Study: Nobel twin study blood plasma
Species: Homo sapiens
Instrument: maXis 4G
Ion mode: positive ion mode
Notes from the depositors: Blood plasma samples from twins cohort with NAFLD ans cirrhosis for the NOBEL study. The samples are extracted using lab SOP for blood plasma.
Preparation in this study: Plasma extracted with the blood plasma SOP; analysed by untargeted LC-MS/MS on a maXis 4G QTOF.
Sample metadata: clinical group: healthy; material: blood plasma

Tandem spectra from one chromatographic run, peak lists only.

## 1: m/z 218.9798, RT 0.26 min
(203.008 1840); (162.019 2712); (160.985 1415); (159.998 5684); (159.016 566); (158.929 1392); (151.947 707); (149.978 802); (144.077 1462); (116.024 1392); (104.091 1203); (91.962 825); (90.957 6318); (85.068 802); (85.010 613); (82.926 10000); (80.929 2830)

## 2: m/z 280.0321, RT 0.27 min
(280.032 9502); (221.973 302); (220.972 10000); (176.030 481); (166.048 742); (163.991 594); (162.078 809); (162.016 2164); (161.986 430); (158.929 384); (104.085 4478); (98.897 717); (96.901 2446); (86.078 399); (82.928 706)

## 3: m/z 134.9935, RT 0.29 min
(134.994 10000); (122.989 271); (106.604 271)

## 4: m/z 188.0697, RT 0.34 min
(188.069 10000); (186.211 245); (172.097 303); (165.037 432); (160.050 467); (148.069 350); (147.065 898); (146.061 3665); (144.084 641); (143.071 1062); (141.956 280); (131.997 338); (128.069 163); (126.100 397); (118.064 315); (117.059 397); (115.053 793); (114.058 548); (102.949 374); (100.885 350); (84.083 467)

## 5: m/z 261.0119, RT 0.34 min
(221.059 346); (203.054 8262); (143.034 512); (135.003 2177); (82.945 1910); (80.948 10000)

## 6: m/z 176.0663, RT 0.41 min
(176.066 10000); (165.010 377); (159.080 875); (158.092 1184); (157.111 1098); (151.940 395); (150.084 412); (149.943 292); (138.999 498); (133.095 566); (130.098 1733); (128.989 498); (128.066 823); (117.067 617); (116.069 1682); (102.968 480); (84.959 600); (83.022 3089)

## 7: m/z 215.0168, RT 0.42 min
(215.015 10000); (198.010 714); (191.042 750); (175.027 1536); (169.008 1357); (157.048 1000); (154.085 1143); (154.035 1179); (152.966 428); (132.101 1285); (98.992 1214); (96.922 2107); (87.995 1393); (86.096 857); (83.020 1428); (82.994 1214); (82.942 571)

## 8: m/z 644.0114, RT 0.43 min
(644.010 10000); (582.961 820); (540.919 1153); (530.644 998); (526.810 931); (492.656 820); (478.807 865); (476.963 953); (463.953 798); (370.731 1331); (362.171 998); (352.924 1287); (349.939 1108); (348.029 1508); (346.989 842); (315.952 865); (306.851 953); (294.934 1064); (293.923 865); (291.945 931); (277.976 1131); (249.058 1575); (234.978 2439); (226.040 1685); (221.023 1353); (203.054 4214); (191.074 909); (177.074 1486); (176.068 2793); (164.922 2527); (163.033 1175); (161.014 820); (156.948 1219); (154.061 1042); (147.112 776); (135.002 865)

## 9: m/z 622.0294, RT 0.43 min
(622.027 10000); (539.999 1818); (455.985 924); (443.888 482); (398.783 493); (372.951 637); (354.911 534); (350.890 534); (333.965 842); (291.943 493); (274.929 688); (270.958 965); (269.932 534); (264.936 790); (258.982 770); (258.816 893); (245.940 647); (243.941 647); (237.008 524); (229.985 472); (228.909 555); (227.921 626); (226.046 1078); (221.064 750); (218.987 482); (210.059 647); (204.054 729); (203.056 2177); (202.050 482); (196.862 565); (191.038 955); (188.067 513); (176.067 482); (164.918 1099); (149.021 832); (135.004 903)

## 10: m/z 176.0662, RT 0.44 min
(176.067 10000); (160.078 478); (158.092 391); (146.994 434); (133.931 449); (130.097 463); (128.981 463); (116.072 2041); (115.950 420); (115.030 622); (113.068 188); (84.966 622); (83.022 3313); (82.946 550); (82.025 1433)

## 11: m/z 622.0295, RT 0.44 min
(622.028 10000); (558.020 479); (540.011 692); (457.894 338); (442.892 440); (441.886 353); (416.949 393); (411.995 581); (393.970 346); (354.944 495); (351.953 330); (349.962 424); (344.993 346); (334.934 534); (331.960 534); (312.782 353); (309.952 369); (294.935 330); (291.877 401); (282.840 369); (272.954 637); (271.945 558); (252.932 487); (249.069 660); (246.916 848); (245.936 935); (234.982 573); (226.914 495); (210.050 573); (203.055 1116); (191.077 534); (176.063 330); (164.925 880); (149.022 471); (142.120 353); (80.951 456)

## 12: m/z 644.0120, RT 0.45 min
(644.007 10000); (612.052 1019); (503.802 870); (467.825 955); (462.042 764); (444.832 743); (443.966 955); (439.089 870); (411.904 722); (409.034 764); (389.944 743); (365.108 1465); (347.028 764); (323.981 722); (305.937 1083); (295.939 849); (256.832 955); (249.059 1189); (238.846 722); (226.036 1635); (224.871 807); (222.866 701); (220.028 701); (204.065 786); (203.053 5034); (191.042 2357); (186.992 786); (164.919 722); (162.045 701); (161.127 849); (157.011 743); (155.044 722); (142.040 807); (135.005 828); (104.106 828); (80.950 764)

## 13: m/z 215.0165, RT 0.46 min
(215.018 10000); (191.031 487); (188.076 487); (179.147 869); (159.964 403); (158.971 508); (156.105 869); (154.089 593); (153.059 678); (151.977 720); (151.935 1187); (149.943 911); (149.017 678); (132.103 657); (130.088 678); (128.019 551); (127.034 593); (125.091 508); (117.002 635); (114.988 1038); (95.015 720); (84.080 657); (83.022 551); (82.947 805)

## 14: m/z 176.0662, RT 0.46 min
(176.066 10000); (173.012 542); (170.921 350); (166.984 559); (165.043 542); (159.073 1102); (158.974 454); (157.009 402); (138.977 629); (128.984 927); (128.953 804); (120.009 1014); (116.998 612); (115.039 629); (113.072 367); (112.075 594); (104.999 525); (92.902 367); (84.958 542)

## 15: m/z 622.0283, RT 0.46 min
(622.029 10000); (558.016 460); (540.011 419); (477.996 435); (476.000 484); (447.921 370); (439.047 386); (416.865 410); (373.967 608); (349.960 460); (331.950 649); (316.931 731); (298.032 353); (289.949 624); (269.936 378); (265.940 566); (256.823 427); (254.827 665); (249.063 402); (245.934 476); (243.939 386); (241.940 468); (238.968 361); (235.986 476); (234.981 747); (232.920 542); (229.953 452); (229.922 690); (226.044 747); (225.932 756); (204.059 501); (203.054 1404); (198.954 353); (164.922 771); (135.002 443); (125.998 353)

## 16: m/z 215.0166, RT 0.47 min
(215.016 10000); (191.002 449); (187.108 431); (185.020 503); (179.045 664); (176.072 431); (175.047 592); (172.990 1437); (172.958 682); (167.999 341); (154.863 557); (154.049 610); (149.942 754); (149.017 682); (141.959 539); (133.926 377); (132.103 1257); (132.042 521); (131.930 575); (127.043 736); (120.066 503); (110.007 700); (96.937 323); (86.096 539); (84.960 1562); (82.947 431); (82.012 449); (80.947 718)

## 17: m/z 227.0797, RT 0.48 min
(227.084 10000); (201.008 1475); (199.984 1043); (182.052 1439); (174.969 1115); (168.108 1331); (167.065 1475); (166.086 6113); (163.105 1403); (161.100 612); (158.959 1007); (146.034 720); (145.958 2014); (143.992 1043); (142.089 1439); (133.910 504); (132.104 4749); (128.921 828); (124.085 1475); (112.058 1043); (110.067 756); (107.087 1331); (104.994 971); (96.004 1115); (90.978 971); (86.094 935)

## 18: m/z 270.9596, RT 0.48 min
(269.173 838); (269.037 514); (262.020 1243); (261.011 594); (248.001 486); (244.924 514); (234.975 3188); (230.057 1081); (229.085 838); (225.009 1351); (214.058 811); (214.005 622); (213.001 2271); (177.055 757); (165.016 1757); (164.995 1027); (142.939 1703); (138.903 838); (135.000 1405); (134.969 865); (126.999 568); (123.043 1298); (104.990 892); (98.976 1324); (88.951 892); (82.943 838); (80.948 10000)

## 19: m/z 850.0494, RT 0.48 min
(850.051 2769); (809.003 1582); (808.006 10000); (686.280 1299); (675.978 2203); (675.847 1412); (664.622 1243); (640.399 1187); (552.601 1299); (543.958 1836); (521.797 1271); (441.699 1694); (408.870 1328); (391.057 1356); (380.944 1187); (369.989 1130); (314.775 1271); (309.084 1102); (305.917 1130); (300.922 1299); (288.927 1158); (284.019 1271); (256.964 2034); (250.960 1074); (249.060 2288); (245.935 1752); (234.979 4548); (234.950 1271); (225.929 1102); (203.051 3672); (194.957 1074); (178.990 1328); (178.056 1215); (175.122 1130); (163.036 1243); (161.024 1130)

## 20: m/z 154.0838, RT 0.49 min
(154.087 10000); (139.018 647); (125.027 686); (121.017 745); (113.022 667); (110.071 1960); (95.016 2177); (93.046 588); (83.061 961); (82.063 451); (81.009 902); (79.056 706)

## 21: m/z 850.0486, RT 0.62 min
(850.050 2085); (814.728 615); (811.207 615); (809.009 2119); (808.956 1248); (807.997 10000); (675.984 1538); (656.987 615); (655.973 1162); (633.142 649); (616.154 632); (561.760 718); (550.817 581); (489.991 701); (459.024 615); (411.952 581); (401.956 667); (383.055 547); (355.925 598); (340.833 889); (330.008 701); (319.140 598); (293.888 598); (265.013 581); (262.946 667); (249.070 667); (247.930 564); (245.938 752); (227.078 1042); (210.048 547); (203.055 923); (187.061 837); (176.066 667); (164.030 667); (160.074 803); (132.101 581)

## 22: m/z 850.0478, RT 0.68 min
(850.054 2156); (809.003 2610); (808.006 10000); (807.913 1021); (791.894 518); (734.000 551); (713.480 826); (695.988 745); (675.975 567); (632.752 535); (594.791 551); (577.156 535); (559.842 648); (543.944 729); (523.952 648); (502.055 616); (486.019 762); (465.032 535); (436.060 486); (422.930 551); (404.812 567); (391.960 535); (359.957 648); (357.035 486); (304.005 697); (302.934 535); (299.928 778); (297.935 794); (288.008 502); (249.065 1086); (245.940 681); (227.077 1118); (223.088 648); (210.050 502); (203.044 551); (164.916 956)

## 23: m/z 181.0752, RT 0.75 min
(181.073 10000); (177.974 371); (165.055 2247); (164.034 270); (163.969 562); (163.942 326); (163.051 416); (159.968 2776); (158.994 326); (157.976 640); (155.967 438); (148.973 315); (147.048 517); (147.030 326); (143.961 359); (142.061 382); (141.958 2281); (139.961 640); (138.066 820); (137.058 258); (136.077 3674); (131.976 831); (130.967 382); (129.976 303); (128.968 382); (124.049 1225); (123.047 887); (120.048 663); (119.048 820); (113.952 719); (105.933 303); (105.039 427); (97.968 1617); (90.947 416); (89.938 225); (84.960 348)

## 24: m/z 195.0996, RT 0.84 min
(195.097 10000); (183.015 2048); (178.913 2048); (177.102 1366); (171.005 1854); (166.978 1122); (166.950 1219); (162.091 1951); (161.136 1610); (152.073 927); (151.174 781); (150.018 2439); (149.036 1464); (148.981 1757); (148.962 2439); (135.045 1757); (130.963 1610); (130.043 2341); (125.050 975); (106.050 2146); (105.925 1561); (85.945 1805); (84.962 1854)

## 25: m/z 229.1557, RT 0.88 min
(229.157 10000); (221.067 1394); (211.138 1394); (204.970 1190); (187.998 782); (180.981 952); (168.104 952); (166.083 1259); (163.942 1361); (159.966 1055); (153.980 1632); (145.956 2347); (142.087 1531); (141.958 816); (135.077 986); (128.951 2380); (125.988 1565); (116.963 1599); (110.073 748); (84.960 884)

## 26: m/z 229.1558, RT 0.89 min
(229.157 10000); (207.013 835); (197.920 417); (194.938 879); (186.956 1582); (179.023 505); (176.970 374); (172.948 769); (169.021 813); (168.988 857); (166.999 813); (163.937 571); (160.976 615); (159.968 549); (158.972 461); (157.973 1165); (155.973 725); (143.991 637); (142.087 659); (142.057 791); (141.959 1252); (136.071 879); (132.996 835); (126.954 813); (123.946 1077); (120.065 637); (116.985 703); (114.950 527); (104.047 703); (97.960 835); (84.960 2461)

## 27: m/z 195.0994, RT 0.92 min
(195.098 10000); (179.986 1293); (137.993 912); (137.098 1293); (135.949 1103); (135.040 608); (135.004 1293); (133.921 875); (116.963 1901); (102.978 1368); (84.962 1064)

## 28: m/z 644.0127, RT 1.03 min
(644.003 10000); (624.059 1046); (618.907 1091); (589.989 864); (583.836 1455); (572.954 909); (565.044 1545); (541.760 1136); (517.966 773); (502.464 1273); (493.002 2091); (487.024 1545); (484.900 1455); (462.023 864); (460.957 1455); (439.023 1318); (431.350 2181); (403.087 1318); (381.073 545); (350.052 1182); (261.058 1364); (236.995 1500); (203.050 2681); (164.930 1364)

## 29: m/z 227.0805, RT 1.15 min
(227.080 692); (197.007 383); (183.924 352); (181.034 383); (167.086 714); (166.086 8125); (159.079 309); (149.047 383); (146.964 458); (145.935 394); (141.958 468); (121.086 639); (120.081 10000); (116.947 330); (113.004 320); (111.076 468)

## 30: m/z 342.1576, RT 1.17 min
(342.155 5220); (340.357 680); (331.213 1294); (324.151 1558); (309.114 702); (297.153 768); (297.070 943); (296.149 1228); (268.056 899); (264.986 768); (262.999 746); (248.993 724); (246.920 658); (238.018 680); (232.094 833); (222.046 724); (202.953 943); (199.149 658); (184.078 724); (182.082 965); (181.071 746); (169.026 1009); (168.981 1404); (168.092 1053); (166.086 1492); (165.056 1009); (156.078 658); (151.058 1053); (140.070 1162); (136.081 789); (122.068 702); (121.992 1096); (120.083 2390); (110.071 10000); (84.961 768); (83.057 702)
